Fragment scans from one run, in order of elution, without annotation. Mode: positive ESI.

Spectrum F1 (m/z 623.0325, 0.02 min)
x=289.926; y=4
x=331.941; y=7
x=351.946; y=7
x=393.960; y=13
x=413.969; y=9
x=415.964; y=10
x=455.980; y=13
x=475.988; y=16
x=477.984; y=25
x=540.002; y=77
x=541.005; y=9
x=558.014; y=26
x=623.032; y=100

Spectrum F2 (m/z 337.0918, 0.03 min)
x=98.931; y=17
x=101.906; y=24
x=116.948; y=19
x=119.920; y=14
x=134.961; y=7
x=137.934; y=13
x=155.949; y=18
x=176.959; y=7
x=179.936; y=24
x=181.008; y=7
x=194.972; y=17
x=197.947; y=69
x=198.967; y=11
x=214.982; y=7
x=215.036; y=7
x=215.962; y=100
x=216.969; y=9
x=219.029; y=8
x=233.974; y=7
x=250.951; y=10
x=252.953; y=11
x=256.942; y=7
x=270.967; y=8
x=274.933; y=10
x=274.955; y=17
x=292.970; y=49
x=296.958; y=7
x=337.091; y=43

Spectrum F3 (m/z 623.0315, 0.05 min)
x=289.926; y=4
x=331.941; y=6
x=351.948; y=5
x=353.943; y=4
x=393.961; y=12
x=413.968; y=10
x=415.965; y=9
x=455.981; y=13
x=457.977; y=5
x=475.988; y=17
x=477.983; y=23
x=478.983; y=3
x=540.003; y=72
x=541.005; y=9
x=558.013; y=24
x=623.032; y=100

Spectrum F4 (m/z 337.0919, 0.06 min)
x=98.932; y=12
x=100.958; y=6
x=101.906; y=23
x=116.946; y=10
x=119.920; y=18
x=134.960; y=8
x=137.935; y=14
x=149.023; y=4
x=152.972; y=14
x=155.948; y=11
x=178.958; y=4
x=179.936; y=21
x=190.976; y=5
x=194.974; y=6
x=196.973; y=5
x=197.949; y=52
x=212.986; y=4
x=215.023; y=5
x=215.960; y=100
x=216.972; y=6
x=233.048; y=6
x=251.066; y=4
x=256.942; y=6
x=257.964; y=5
x=274.957; y=11
x=275.972; y=5
x=292.969; y=37
x=337.090; y=23

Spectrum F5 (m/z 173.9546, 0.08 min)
x=70.906; y=9
x=72.888; y=25
x=85.955; y=13
x=88.922; y=9
x=90.902; y=24
x=94.964; y=42
x=98.932; y=100
x=103.972; y=33
x=108.875; y=6
x=108.915; y=11
x=115.965; y=11
x=116.946; y=78
x=117.959; y=11
x=132.923; y=33
x=134.958; y=54
x=142.919; y=6
x=150.935; y=68
x=151.938; y=11
x=152.974; y=60
x=158.934; y=7
x=168.947; y=21

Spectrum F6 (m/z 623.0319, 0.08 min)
x=331.941; y=7
x=351.949; y=4
x=393.961; y=16
x=413.969; y=9
x=415.964; y=10
x=455.981; y=11
x=457.979; y=5
x=475.988; y=16
x=477.984; y=28
x=540.004; y=75
x=541.005; y=8
x=558.014; y=26
x=623.032; y=100

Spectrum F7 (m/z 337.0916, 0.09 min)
x=78.971; y=4
x=98.932; y=17
x=101.907; y=16
x=116.945; y=17
x=119.921; y=13
x=137.936; y=10
x=152.972; y=9
x=155.951; y=8
x=179.936; y=10
x=194.972; y=15
x=197.949; y=48
x=199.941; y=4
x=200.941; y=4
x=200.990; y=5
x=203.005; y=4
x=208.949; y=4
x=212.987; y=5
x=214.984; y=5
x=215.960; y=100
x=216.970; y=6
x=219.956; y=4
x=233.045; y=6
x=250.965; y=8
x=252.951; y=5
x=274.959; y=5
x=292.969; y=33
x=310.979; y=4
x=337.093; y=24

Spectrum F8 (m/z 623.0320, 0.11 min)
x=331.940; y=6
x=351.947; y=5
x=393.960; y=14
x=413.969; y=11
x=415.964; y=10
x=455.980; y=11
x=457.977; y=4
x=475.989; y=15
x=477.983; y=28
x=540.003; y=73
x=541.005; y=9
x=558.015; y=28
x=623.032; y=100

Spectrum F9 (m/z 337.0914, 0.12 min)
x=65.041; y=4
x=86.011; y=4
x=101.906; y=23
x=116.945; y=7
x=119.922; y=10
x=137.933; y=18
x=138.951; y=5
x=152.976; y=9
x=155.950; y=11
x=176.964; y=5
x=179.936; y=18
x=182.922; y=6
x=190.927; y=5
x=194.976; y=11
x=196.969; y=10
x=197.948; y=41
x=198.954; y=11
x=199.954; y=5
x=215.961; y=100
x=216.964; y=5
x=219.958; y=5
x=250.957; y=6
x=252.949; y=8
x=256.943; y=5
x=274.956; y=8
x=292.968; y=36
x=310.976; y=4
x=337.096; y=20

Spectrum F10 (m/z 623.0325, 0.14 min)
x=289.925; y=4
x=331.940; y=7
x=351.947; y=6
x=393.962; y=14
x=413.968; y=9
x=415.965; y=10
x=455.978; y=12
x=457.979; y=4
x=475.987; y=15
x=477.984; y=29
x=540.003; y=74
x=541.005; y=10
x=558.014; y=23
x=623.032; y=100

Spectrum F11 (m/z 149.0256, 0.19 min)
x=72.886; y=9
x=86.972; y=11
x=90.952; y=13
x=92.945; y=13
x=98.967; y=12
x=99.958; y=84
x=100.961; y=71
x=101.955; y=83
x=102.926; y=18
x=102.954; y=39
x=103.972; y=12
x=104.989; y=11
x=107.975; y=100
x=108.965; y=74
x=109.967; y=56
x=110.963; y=25
x=111.960; y=21
x=116.962; y=11
x=118.980; y=10
x=120.938; y=11
x=121.949; y=8
x=122.979; y=9
x=125.955; y=19
x=126.953; y=10
x=136.974; y=16
x=138.956; y=26
x=138.994; y=11
x=139.959; y=16

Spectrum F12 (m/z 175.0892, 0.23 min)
x=60.003; y=5
x=70.014; y=100
x=71.017; y=13
x=72.030; y=5
x=80.900; y=7
x=84.968; y=4
x=97.033; y=8
x=98.016; y=5
x=100.965; y=20
x=116.031; y=17
x=117.949; y=6
x=118.978; y=8
x=130.061; y=30
x=132.999; y=5
x=135.965; y=4
x=136.994; y=27
x=158.059; y=6
x=175.088; y=5

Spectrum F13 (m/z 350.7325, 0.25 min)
x=80.900; y=100
x=82.897; y=31
x=137.034; y=6
x=140.032; y=15
x=162.016; y=12
x=173.984; y=34
x=176.994; y=7
x=178.995; y=8
x=199.965; y=16
x=217.036; y=8
x=218.998; y=30
x=231.933; y=7
x=237.058; y=15
x=238.041; y=9
x=249.951; y=18
x=250.955; y=7
x=251.947; y=9
x=252.815; y=6
x=255.027; y=21
x=255.950; y=6
x=257.028; y=6
x=267.963; y=19
x=269.959; y=13
x=273.005; y=7
x=273.999; y=14
x=309.080; y=8
x=312.030; y=7
x=331.054; y=6

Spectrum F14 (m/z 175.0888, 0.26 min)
x=70.014; y=100
x=71.018; y=3
x=72.029; y=4
x=97.035; y=3
x=100.964; y=11
x=105.946; y=3
x=116.030; y=27
x=118.980; y=17
x=119.981; y=5
x=120.980; y=3
x=129.997; y=3
x=130.059; y=22
x=136.993; y=26
x=151.010; y=4
x=160.014; y=4
x=175.089; y=3

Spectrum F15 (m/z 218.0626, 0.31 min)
x=98.931; y=11
x=100.964; y=35
x=101.966; y=4
x=110.963; y=5
x=116.030; y=7
x=116.949; y=6
x=118.979; y=100
x=119.981; y=6
x=120.977; y=7
x=120.999; y=4
x=134.961; y=9
x=136.993; y=89
x=137.995; y=8
x=138.991; y=13
x=139.014; y=6
x=145.952; y=5
x=152.974; y=6
x=154.988; y=18
x=160.011; y=4
x=160.979; y=7
x=160.998; y=10
x=163.968; y=36
x=169.978; y=10
x=176.010; y=3
x=177.031; y=4
x=178.992; y=54
x=181.980; y=44
x=197.006; y=28

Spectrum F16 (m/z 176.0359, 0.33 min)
x=70.014; y=100
x=70.998; y=4
x=72.031; y=19
x=73.032; y=4
x=82.949; y=3
x=91.009; y=6
x=98.933; y=9
x=100.963; y=31
x=101.967; y=3
x=116.029; y=7
x=118.980; y=44
x=119.980; y=5
x=120.978; y=5
x=130.059; y=17
x=134.959; y=7
x=136.993; y=64
x=138.994; y=7
x=145.954; y=6
x=151.967; y=4
x=158.061; y=4
x=163.966; y=9
x=169.978; y=7
x=176.038; y=11

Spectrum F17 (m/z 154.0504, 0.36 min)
x=78.974; y=10
x=81.993; y=18
x=83.013; y=9
x=93.000; y=7
x=106.990; y=8
x=109.993; y=42
x=110.030; y=24
x=110.996; y=8
x=128.008; y=24
x=134.993; y=100
x=135.996; y=13
x=139.049; y=8
x=150.934; y=7
x=152.022; y=46

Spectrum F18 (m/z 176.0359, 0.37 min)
x=60.002; y=5
x=70.014; y=100
x=71.016; y=7
x=72.030; y=38
x=98.017; y=6
x=100.964; y=14
x=112.045; y=5
x=116.031; y=13
x=116.946; y=4
x=118.978; y=13
x=130.061; y=37
x=131.066; y=4
x=136.992; y=25
x=170.995; y=5

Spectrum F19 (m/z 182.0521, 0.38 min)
x=76.991; y=3
x=91.008; y=100
x=92.012; y=10
x=95.004; y=41
x=96.006; y=2
x=100.965; y=19
x=101.966; y=2
x=103.011; y=3
x=105.001; y=3
x=107.007; y=17
x=109.022; y=4
x=117.016; y=3
x=118.024; y=8
x=118.979; y=48
x=119.009; y=57
x=119.981; y=7
x=120.014; y=7
x=123.005; y=48
x=124.009; y=5
x=136.039; y=77
x=136.993; y=60
x=137.042; y=9
x=137.994; y=6
x=142.001; y=4
x=147.011; y=8
x=160.014; y=2
x=165.024; y=2

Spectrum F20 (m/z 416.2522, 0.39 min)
x=86.049; y=9
x=132.065; y=3
x=152.023; y=4
x=162.065; y=3
x=172.051; y=9
x=176.036; y=3
x=190.064; y=7
x=191.049; y=2
x=207.093; y=3
x=208.077; y=6
x=239.138; y=2
x=257.151; y=4
x=258.136; y=5
x=275.163; y=23
x=276.166; y=6
x=277.162; y=4
x=285.149; y=28
x=286.143; y=8
x=287.145; y=5
x=303.161; y=100
x=304.163; y=26
x=305.159; y=15
x=321.172; y=39
x=322.175; y=10
x=323.171; y=6

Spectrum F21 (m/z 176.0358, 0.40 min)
x=70.014; y=100
x=72.030; y=44
x=73.036; y=8
x=98.931; y=14
x=100.962; y=12
x=116.031; y=16
x=116.943; y=11
x=118.048; y=12
x=118.979; y=12
x=130.020; y=5
x=130.060; y=44
x=136.994; y=26
x=138.993; y=5
x=152.977; y=10
x=170.995; y=10
x=176.040; y=5

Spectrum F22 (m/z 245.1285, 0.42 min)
x=67.998; y=3
x=83.997; y=6
x=86.013; y=27
x=86.049; y=25
x=100.964; y=5
x=112.009; y=4
x=112.994; y=4
x=114.014; y=3
x=116.031; y=3
x=118.979; y=15
x=119.980; y=3
x=132.028; y=100
x=133.031; y=5
x=136.993; y=18
x=137.995; y=3
x=138.993; y=3
x=141.031; y=2
x=160.998; y=3
x=179.011; y=6
x=197.064; y=6

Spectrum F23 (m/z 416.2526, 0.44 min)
x=70.014; y=20
x=116.030; y=18
x=127.048; y=48
x=129.064; y=22
x=132.027; y=42
x=143.048; y=10
x=152.023; y=81
x=155.048; y=41
x=157.063; y=12
x=159.045; y=11
x=171.045; y=13
x=173.061; y=40
x=175.087; y=10
x=189.059; y=42
x=190.063; y=16
x=234.065; y=12
x=243.076; y=16
x=244.109; y=15
x=245.095; y=16
x=275.162; y=19
x=285.150; y=30
x=286.123; y=33
x=289.095; y=22
x=303.161; y=100
x=304.162; y=33
x=305.160; y=12
x=321.172; y=40
x=322.176; y=12

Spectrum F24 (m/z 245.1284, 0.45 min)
x=67.998; y=4
x=83.997; y=4
x=86.013; y=36
x=86.050; y=28
x=87.053; y=2
x=100.965; y=4
x=114.014; y=4
x=118.979; y=11
x=132.029; y=100
x=133.032; y=5
x=136.993; y=12
x=138.992; y=2
x=141.031; y=3
x=179.011; y=3
x=197.065; y=6

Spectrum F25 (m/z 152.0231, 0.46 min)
x=70.014; y=16
x=79.974; y=10
x=81.991; y=5
x=82.018; y=13
x=109.993; y=57
x=127.048; y=14
x=128.005; y=8
x=134.994; y=100
x=135.993; y=6
x=152.024; y=41

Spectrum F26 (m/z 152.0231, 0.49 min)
x=70.014; y=11
x=79.974; y=6
x=81.993; y=3
x=82.018; y=13
x=84.994; y=4
x=92.962; y=4
x=98.015; y=3
x=99.047; y=3
x=106.993; y=5
x=109.012; y=3
x=109.993; y=30
x=127.048; y=6
x=128.006; y=5
x=134.010; y=5
x=134.994; y=100
x=135.998; y=7
x=152.022; y=35

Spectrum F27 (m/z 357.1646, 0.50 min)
x=70.014; y=16
x=86.013; y=43
x=104.991; y=7
x=116.031; y=57
x=117.034; y=6
x=127.049; y=19
x=129.064; y=10
x=132.028; y=21
x=143.047; y=42
x=145.026; y=10
x=155.049; y=17
x=157.065; y=28
x=163.043; y=15
x=171.046; y=51
x=173.025; y=11
x=173.061; y=100
x=174.060; y=9
x=185.066; y=18
x=187.079; y=43
x=244.106; y=13
x=255.063; y=14
x=273.076; y=19
x=286.123; y=74
x=287.097; y=6
x=287.125; y=7
x=296.105; y=9
x=313.074; y=9
x=357.163; y=6

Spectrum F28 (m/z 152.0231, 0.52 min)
x=70.013; y=22
x=79.977; y=6
x=80.002; y=3
x=81.992; y=4
x=82.016; y=13
x=84.992; y=5
x=92.963; y=7
x=106.994; y=9
x=109.008; y=3
x=109.993; y=61
x=110.996; y=3
x=127.049; y=14
x=128.007; y=22
x=134.009; y=5
x=134.994; y=100
x=135.997; y=10
x=152.023; y=40

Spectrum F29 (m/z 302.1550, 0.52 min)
x=67.998; y=3
x=86.013; y=37
x=86.049; y=9
x=87.016; y=3
x=102.011; y=4
x=114.015; y=3
x=116.030; y=3
x=129.064; y=2
x=141.030; y=5
x=159.044; y=3
x=189.059; y=100
x=190.063; y=10

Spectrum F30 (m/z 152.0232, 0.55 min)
x=70.014; y=19
x=81.990; y=3
x=92.962; y=4
x=98.016; y=3
x=106.992; y=9
x=109.010; y=3
x=109.993; y=28
x=118.981; y=2
x=127.048; y=4
x=128.008; y=16
x=134.009; y=5
x=134.994; y=100
x=135.978; y=4
x=135.993; y=5
x=137.037; y=4
x=152.023; y=33

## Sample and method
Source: Xenorhabdus hominickii
Instrument: impact HD
Setting: growth temperature 28 C
Medium: DSMZ medium 514
Extract: water
Strain: DSM 17903
Project: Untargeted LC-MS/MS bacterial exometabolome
